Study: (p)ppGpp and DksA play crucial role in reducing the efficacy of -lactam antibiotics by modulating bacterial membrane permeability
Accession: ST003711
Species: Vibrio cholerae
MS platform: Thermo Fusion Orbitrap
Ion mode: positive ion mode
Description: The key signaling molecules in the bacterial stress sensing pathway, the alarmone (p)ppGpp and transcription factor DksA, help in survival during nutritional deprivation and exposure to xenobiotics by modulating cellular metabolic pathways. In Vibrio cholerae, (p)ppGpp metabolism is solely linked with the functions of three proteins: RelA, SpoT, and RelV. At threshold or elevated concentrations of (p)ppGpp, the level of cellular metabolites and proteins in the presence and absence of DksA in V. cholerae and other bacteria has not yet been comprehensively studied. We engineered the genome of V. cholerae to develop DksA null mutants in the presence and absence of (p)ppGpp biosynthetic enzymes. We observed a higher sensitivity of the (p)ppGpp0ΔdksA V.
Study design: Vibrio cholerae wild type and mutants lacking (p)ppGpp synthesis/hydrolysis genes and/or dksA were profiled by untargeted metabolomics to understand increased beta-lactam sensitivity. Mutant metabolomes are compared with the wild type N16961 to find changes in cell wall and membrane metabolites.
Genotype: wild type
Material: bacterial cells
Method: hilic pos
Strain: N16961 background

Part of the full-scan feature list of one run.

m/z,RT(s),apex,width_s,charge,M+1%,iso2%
877.0908,68,5.8e4,7,-,-,-
768.1856,68,5.8e4,7,-,-,-
921.1168,68,5.3e4,7,-,-,-
288.1961,68,4.7e4,11,-,-,-
694.4616,68,3.3e4,13,-,-,-
729.2219,70,6.4e4,7,-,-,-
533.2744,70,6.2e4,7,-,-,-
792.0615,70,5.5e4,7,-,-,-
353.2222,70,3.7e4,12,-,-,-
528.3297,72,9.5e4,7,-,-,-
733.5180,72,9.4e4,5,-,-,-
429.1907,72,9.1e4,7,-,-,-
577.7441,72,8.3e4,7,3,71,-
689.9935,72,7.7e4,7,-,-,-
563.0688,72,7.6e4,5,-,-,-
755.5309,72,7.1e4,5,-,-,-
777.5442,72,6.5e4,5,-,-,-
332.2068,72,3.4e4,7,-,-,-
101.0598,72,2.2e4,9,-,-,-
399.1783,72,2.1e4,7,-,-,-
447.2506,74,6.6e4,7,-,-,-
357.1310,74,6.1e4,7,-,-,-
123.0805,74,6.0e4,11,-,-,-
336.2017,74,5.5e4,5,-,-,-
329.1361,74,4.8e4,7,-,-,-
505.3119,74,4.4e4,7,-,-,-
621.7704,74,4.4e4,7,-,-,-
607.0948,74,4.0e4,7,-,-,-
539.0496,74,4.0e4,7,3,107,-
359.1467,74,2.4e4,7,-,-,-
403.1729,75,4.8e4,7,-,-,-
791.5251,75,3.7e4,9,-,-,-
748.5131,77,4.6e4,12,-,-,-
774.5273,77,3.1e4,7,-,-,-
704.5229,79,9.0e4,9,-,-,-
763.9936,79,7.1e4,7,-,-,-
702.5065,79,5.9e4,7,-,-,-
830.0334,79,3.4e4,7,-,-,-
636.4603,81,9.1e4,7,-,-,-
732.5173,81,8.3e4,5,-,-,-
680.4864,81,8.2e4,9,-,-,-
704.4862,81,7.8e4,7,-,-,-
786.0075,81,5.8e4,7,-,-,-
676.4915,81,4.8e4,7,-,-,-
758.4978,81,4.0e4,12,-,-,-
244.1907,81,3.7e4,9,-,-,-
226.1802,81,2.6e4,9,-,-,-
497.2360,83,9.3e4,5,-,-,-
541.2620,83,8.9e4,5,-,-,-
616.8343,83,8.8e4,7,2,60,-
453.2096,83,8.7e4,5,-,-,-
288.2534,83,8.4e4,9,-,-,-
585.2882,83,8.3e4,5,-,-,-
242.2843,83,8.2e4,7,-,-,-
660.8605,83,8.2e4,7,2,68,-
379.2488,83,7.9e4,5,-,-,-
443.2725,83,7.7e4,5,-,-,-
629.3150,83,7.1e4,5,-,-,-
409.1835,83,7.1e4,7,-,-,-
581.2571,83,6.7e4,5,-,-,-
262.2377,83,6.3e4,5,-,-,-
314.3418,83,6.2e4,7,-,-,-
760.4611,83,6.2e4,5,-,-,-
669.3094,83,6.1e4,5,-,-,-
625.2835,83,6.1e4,5,-,-,-
472.2752,83,5.9e4,7,-,-,-
190.0533,83,5.7e4,7,-,-,-
704.8866,83,5.7e4,7,2,73,-
702.4472,83,5.6e4,9,-,-,-
334.2952,83,5.6e4,7,-,-,-
316.3210,83,5.5e4,7,-,-,-
713.3358,83,5.5e4,5,-,-,-
377.2333,83,5.4e4,5,-,-,-
780.4588,83,5.2e4,5,-,-,-
673.3410,83,5.2e4,5,-,-,-
550.7948,83,5.1e4,7,2,56,-
277.2640,83,4.8e4,7,-,-,-
712.4892,83,4.4e4,11,1,37,-
834.5496,83,4.4e4,5,1,53,-
537.2310,83,4.3e4,7,-,-,-
344.2545,83,4.3e4,5,-,-,-
700.4302,83,3.9e4,7,-,-,-
748.9132,83,3.8e4,7,2,61,-
782.4746,83,3.7e4,7,-,-,-
372.2746,83,3.1e4,7,-,-,-
860.5646,83,2.4e4,7,-,-,-
300.2018,84,8.9e4,12,-,-,-
518.3172,84,8.9e4,7,2,58,-
638.8473,84,8.5e4,7,2,74,-
682.8737,84,8.3e4,7,2,62,-
594.8211,84,8.1e4,7,2,56,-
365.1573,84,6.3e4,9,-,-,-
530.2047,84,6.3e4,5,-,-,-
572.8080,84,6.1e4,7,2,51,-
496.3039,84,5.3e4,7,-,-,-
726.8997,84,5.1e4,7,2,106,-
321.1311,84,5.0e4,12,-,-,-
766.4186,84,5.0e4,14,1,40,-
474.2910,84,2.4e4,7,-,-,-
247.0939,84,2.1e4,14,-,-,-
239.1489,86,6.9e4,14,-,-,-
277.1048,86,5.5e4,14,-,-,-
215.2230,86,5.2e4,16,-,-,-
256.1755,86,3.3e4,16,-,-,-
203.2230,86,2.5e4,11,-,-,-
316.1756,86,2.3e4,12,-,-,-
140.0020,88,9.4e4,21,-,-,-
233.0786,88,8.0e4,14,-,-,-
398.3127,88,7.0e4,11,1,25,-
491.2994,88,7.0e4,11,1,28,-
181.0285,88,6.5e4,25,-,-,-
165.0509,88,3.5e4,25,-,-,-
97.0398,88,3.3e4,11,-,-,-
470.3702,88,2.9e4,11,-,-,-
511.3968,88,2.5e4,11,-,-,-
158.0125,88,2.3e4,11,-,-,-
200.0231,88,1.1e4,12,-,-,-
484.5559,90,4.0e4,16,-,-,-
249.1574,90,3.2e4,14,-,-,-
604.3835,90,3.0e4,9,-,-,-
299.1983,90,2.6e4,26,-,-,-
120.9664,90,2.4e4,26,-,-,-
164.9351,90,2.3e4,16,-,-,-
174.1601,90,2.2e4,18,-,-,-
472.5765,90,2.2e4,16,-,-,-
562.4832,90,2.0e4,14,-,-,-
340.6854,90,2.0e4,21,-,-,-
272.2333,90,1.8e4,14,-,-,-
176.8753,90,1.7e4,14,-,-,-
482.5586,90,1.7e4,14,-,-,-
466.5845,90,1.7e4,14,-,-,-
634.4183,90,1.6e4,12,-,-,-
679.5117,90,1.6e4,9,-,-,-
330.2388,90,1.4e4,11,-,-,-
528.5377,90,1.3e4,12,-,-,-
739.5311,90,1.3e4,19,-,-,-
316.2231,90,1.1e4,9,-,-,-
196.9524,90,1.1e4,7,-,-,-
228.1726,90,1.0e4,7,-,-,-
144.1020,90,8.4e3,11,-,-,-
262.7580,91,9.6e4,19,-,-,-
336.6907,91,9.4e4,18,-,-,-
260.7609,91,9.3e4,18,-,-,-
245.1860,91,7.8e4,12,1,14,-
338.6880,91,6.3e4,18,-,-,-
410.6233,91,5.6e4,18,-,-,-
138.9384,91,5.1e4,23,-,-,-
264.7554,91,4.4e4,18,-,-,-
244.7869,91,4.3e4,18,-,-,-
231.0994,91,4.1e4,23,-,-,-
486.5532,91,4.0e4,21,-,-,-
396.6466,91,3.9e4,18,-,-,-
313.2140,91,3.8e4,23,-,-,-
470.5791,91,3.8e4,18,-,-,-
544.5116,91,2.8e4,14,-,-,-
271.1307,91,2.7e4,25,-,-,-
138.0914,91,2.6e4,12,-,-,-
213.8473,91,2.6e4,16,-,-,-
414.6179,91,2.4e4,16,-,-,-
542.5143,91,2.3e4,19,-,-,-
546.5090,91,1.9e4,12,-,-,-
289.1412,91,1.9e4,12,-,-,-
362.2414,91,1.8e4,12,-,-,-
94.9297,91,1.8e4,14,-,-,-
378.6753,91,1.8e4,16,-,-,-
618.4441,91,1.6e4,14,-,-,-
452.6077,91,1.6e4,14,-,-,-
123.0715,91,1.5e4,12,-,-,-
764.5438,91,1.4e4,21,-,-,-
164.0931,91,1.3e4,11,-,-,-
620.4415,91,1.3e4,12,-,-,-
211.0844,91,1.3e4,12,-,-,-
199.0012,91,1.2e4,16,-,-,-
380.6724,91,1.2e4,14,-,-,-
636.4154,91,1.1e4,12,-,-,-
300.2646,91,1.1e4,11,-,-,-
692.3769,91,1.1e4,14,-,-,-
231.1816,91,1.0e4,7,-,-,-
134.0813,91,1.0e4,9,-,-,-
227.2231,91,9.9e3,12,-,-,-
202.1074,91,8.8e3,11,-,-,-
89.0599,91,8.0e3,19,-,-,-
104.9924,91,7.4e3,12,-,-,-
234.9172,93,6.7e4,21,-,-,-
189.0524,93,5.9e4,14,-,-,-
124.0524,93,5.8e4,14,-,-,-
296.1354,93,5.3e4,21,-,-,-
394.6493,93,4.3e4,18,-,-,-
173.1285,93,3.7e4,18,-,-,-
151.0965,93,3.2e4,19,-,-,-
159.1128,93,2.8e4,21,-,-,-
289.7771,93,2.5e4,14,-,-,-
560.4858,93,2.2e4,14,-,-,-
119.0605,93,2.0e4,14,-,-,-
398.6440,93,1.9e4,14,-,-,-
454.6051,93,1.8e4,18,-,-,-
236.9153,93,1.5e4,19,-,-,-
345.7385,93,1.4e4,14,-,-,-
96.0445,93,1.4e4,16,-,-,-
137.9436,93,1.2e4,14,-,-,-
721.5061,93,1.1e4,18,-,-,-
131.1180,93,1.1e4,25,-,-,-
708.3511,93,1.1e4,11,-,-,-
423.6657,93,1.1e4,12,-,-,-
172.8514,93,1.1e4,14,-,-,-
548.5066,93,1.1e4,9,-,-,-
456.6024,93,1.0e4,12,-,-,-
168.1231,93,1.0e4,14,-,-,-
124.9227,93,8.9e3,12,-,-,-
173.0785,93,8.4e3,11,-,-,-
114.8940,95,8.4e4,23,-,-,-
320.7167,95,5.3e4,19,-,-,-
218.9433,95,3.4e4,23,-,-,-
322.7140,95,3.2e4,18,-,-,-
392.6519,95,3.1e4,16,-,-,-
116.8910,95,3.1e4,21,-,-,-
188.8252,95,2.6e4,19,-,-,-
363.7097,95,2.4e4,14,-,-,-
488.5505,95,2.2e4,14,-,-,-
197.0687,95,1.3e4,11,-,-,-
513.5723,95,1.2e4,12,-,-,-
511.5749,95,1.1e4,11,-,-,-
474.5738,95,9.5e3,12,-,-,-
291.7747,95,9.4e3,11,-,-,-
512.5039,95,9.2e3,23,-,-,-
419.6710,95,9.1e3,12,-,-,-
452.3220,95,8.6e3,25,-,-,-
349.7331,95,8.4e3,12,-,-,-
585.5077,95,8.3e3,7,-,-,-
530.5351,95,8.0e3,12,-,-,-
818.3593,95,7.8e3,14,-,-,-
334.6935,97,5.8e4,18,-,-,-
412.6206,97,4.7e4,19,-,-,-
468.5818,97,4.0e4,18,-,-,-
408.6261,97,3.4e4,19,-,-,-
220.9016,97,1.9e4,18,-,-,-
437.6424,97,1.7e4,14,-,-,-
170.8543,97,1.7e4,18,-,-,-
421.6684,97,1.4e4,14,-,-,-
394.2702,97,1.3e4,27,-,-,-
694.3741,97,1.3e4,12,-,-,-
439.6398,97,1.3e4,12,-,-,-
495.6009,97,1.1e4,12,-,-,-
485.2576,97,1.1e4,37,-,-,-
268.8316,97,1.1e4,12,-,-,-
184.1809,97,9.9e3,23,-,-,-
381.2173,97,6.8e3,12,-,-,-
139.9148,98,4.3e4,18,-,-,-
287.7799,98,2.9e4,14,-,-,-
79.9899,98,2.3e4,35,-,-,-
361.7125,98,2.0e4,14,-,-,-
248.7813,98,1.8e4,16,-,-,-
123.0386,98,1.8e4,12,-,-,-
558.4884,98,1.6e4,14,-,-,-
365.7071,98,1.5e4,12,-,-,-
347.7357,98,1.4e4,14,-,-,-
497.5983,98,1.2e4,12,-,-,-
324.7113,98,1.2e4,14,-,-,-
435.6450,98,1.2e4,11,-,-,-
430.2437,98,1.0e4,25,-,-,-
632.4209,98,1.0e4,11,-,-,-
302.7456,98,9.7e3,12,-,-,-
271.8059,98,9.6e3,12,-,-,-
215.8446,98,9.2e3,12,-,-,-
571.5308,98,9.0e3,11,-,-,-
602.4706,98,8.0e3,11,-,-,-
141.1638,98,7.8e3,44,-,-,-
286.8028,98,7.1e3,11,-,-,-
99.0806,98,6.7e3,19,-,-,-
186.8283,100,4.7e4,19,-,-,-
246.7841,100,4.2e4,19,-,-,-
402.3943,100,4.2e4,9,-,-,-
318.7195,100,3.5e4,19,-,-,-
840.3510,100,7.8e3,11,-,-,-
664.4576,100,6.5e3,12,-,-,-
448.2544,100,6.1e3,11,-,-,-
96.9219,102,3.1e4,28,-,-,-
840.6402,102,2.2e4,9,-,-,-
859.5728,102,1.9e4,7,-,-,-
482.9539,102,1.5e4,14,2,56,-
861.5695,102,1.5e4,18,-,-,-
882.4992,102,1.2e4,12,-,-,-
98.9189,102,1.2e4,21,-,-,-
857.5752,102,1.1e4,11,-,-,-
880.5024,102,1.1e4,11,-,-,-
863.5672,102,1.1e4,12,-,-,-
287.2218,102,8.2e3,64,-,-,-
402.2124,102,7.5e3,14,-,-,-
297.1388,102,7.5e3,14,-,-,-
775.8551,104,8.1e4,7,-,-,-
192.1594,104,7.6e4,19,1,13,-
777.8523,104,6.7e4,7,-,-,-
796.7844,104,5.9e4,7,-,-,-
773.8579,104,5.9e4,7,-,-,-
798.7816,104,4.9e4,7,-,-,-
794.7875,104,4.7e4,5,-,-,-
779.8494,104,4.3e4,7,-,-,-
817.7140,104,3.8e4,7,-,-,-
819.7111,104,2.8e4,7,-,-,-
771.8610,104,2.8e4,7,-,-,-
800.7790,104,2.7e4,9,-,-,-
815.7166,104,2.6e4,7,-,-,-
81.0171,104,2.1e4,14,-,-,-
838.6433,104,2.0e4,9,-,-,-
316.3211,104,1.8e4,7,-,-,-
285.0983,104,1.8e4,11,-,-,-
379.2489,104,1.2e4,11,-,-,-
241.1547,104,1.1e4,18,-,-,-
275.4853,104,1.1e4,11,-,-,-
756.9228,105,9.1e4,9,-,-,-
752.9285,105,8.9e4,9,-,-,-
349.0545,105,5.2e4,11,-,-,-
758.9198,105,5.0e4,11,-,-,-
335.2541,105,2.9e4,11,-,-,-
342.3731,105,2.1e4,11,-,-,-
269.0995,105,9.3e3,27,-,-,-
215.1254,105,9.2e3,23,-,-,-
274.3308,105,9.1e3,9,-,-,-
94.0322,105,8.9e3,7,-,-,-
146.0812,105,7.2e3,14,-,-,-
436.2544,105,6.6e3,23,-,-,-
734.9929,107,2.1e4,27,-,-,-
127.0503,107,2.0e4,12,-,-,-
573.9881,107,1.9e4,11,-,-,-
288.2897,107,1.8e4,11,-,-,-
572.9896,107,1.4e4,21,-,-,-
154.0863,107,1.1e4,19,-,-,-
343.2955,107,1.1e4,9,-,-,-
272.2586,107,8.5e3,7,-,-,-
575.9853,107,8.3e3,9,-,-,-
570.9927,107,8.1e3,18,-,-,-
320.2878,107,6.8e3,34,-,-,-
314.3417,109,2.4e4,11,-,-,-
90.0551,109,1.2e4,21,-,-,-
260.2584,109,1.1e4,7,-,-,-
230.2479,109,8.7e3,9,-,-,-
252.1091,109,6.9e3,7,-,-,-
466.9835,109,5.9e3,12,-,-,-
358.9800,111,9.4e4,241,1,8,-
150.0550,111,5.1e4,12,-,-,-
273.0707,111,9.9e3,11,-,-,-
256.2636,111,8.0e3,25,-,-,-
158.9811,111,7.1e3,14,-,-,-
188.1282,111,6.3e3,11,-,-,-
158.0812,113,9.5e4,25,1,10,-
214.1550,113,1.8e4,14,-,-,-
312.0960,113,1.6e4,18,-,-,-
291.2723,113,1.3e4,12,-,-,-
170.0812,113,1.3e4,14,-,-,-
286.3105,114,4.4e4,12,1,19,-
148.0969,114,1.3e4,14,-,-,-
730.9988,114,9.0e3,27,-,-,-
618.5236,114,8.5e3,16,-,-,-
758.2218,114,7.7e3,27,-,-,-
251.1503,116,1.9e4,23,-,-,-
147.0765,116,1.5e4,14,-,-,-
303.9793,116,1.4e4,27,-,-,-
290.0026,116,9.3e3,16,-,-,-
413.9801,116,8.9e3,25,-,-,-
228.1707,116,8.2e3,14,-,-,-
678.9966,116,7.6e3,23,-,-,-
616.5273,116,7.5e3,16,-,-,-
880.5443,116,7.1e3,21,-,-,-
625.9932,116,6.5e3,11,-,-,-
139.0503,118,7.8e4,25,-,-,-
360.9774,118,5.0e4,41,-,-,-
726.5274,118,1.4e4,25,-,-,-
350.5121,118,9.2e3,25,-,-,-
232.2271,118,8.2e3,14,-,-,-
455.5202,118,7.6e3,20,-,-,-
494.3241,118,7.5e3,9,-,-,-
716.5615,118,7.0e3,14,-,-,-
377.0139,118,6.7e3,14,-,-,-
121.0397,120,4.3e4,25,-,-,-
728.0052,120,3.6e4,30,-,-,-
482.3245,120,2.3e4,11,-,-,-
720.0190,120,2.1e4,27,-,-,-
307.9736,120,1.7e4,27,-,-,-
560.5280,120,1.6e4,27,-,-,-
722.0161,120,1.2e4,27,-,-,-
199.9699,120,1.1e4,25,-,-,-
887.5341,120,1.1e4,23,-,-,-
128.0707,120,8.5e3,46,-,-,-
161.0921,120,8.3e3,16,-,-,-
429.0186,120,8.3e3,21,-,-,-
284.0473,120,6.8e3,11,-,-,-
658.0667,121,6.7e4,20,1,12,-
562.5250,121,4.2e4,27,-,-,-
603.0665,121,3.5e4,18,-,-,-
741.9844,121,2.7e4,30,-,-,-
305.9764,121,2.4e4,28,-,-,-
518.3172,121,2.3e4,32,-,-,-
356.9825,121,2.2e4,28,-,-,-
716.0255,121,1.9e4,30,-,-,-
518.2649,121,1.5e4,9,-,-,-
714.0294,121,1.4e4,27,-,-,-
163.1230,121,1.0e4,11,-,-,-
615.5284,121,8.3e3,20,-,-,-
236.0379,121,7.0e3,12,-,-,-
606.0621,123,5.1e4,16,-,-,-
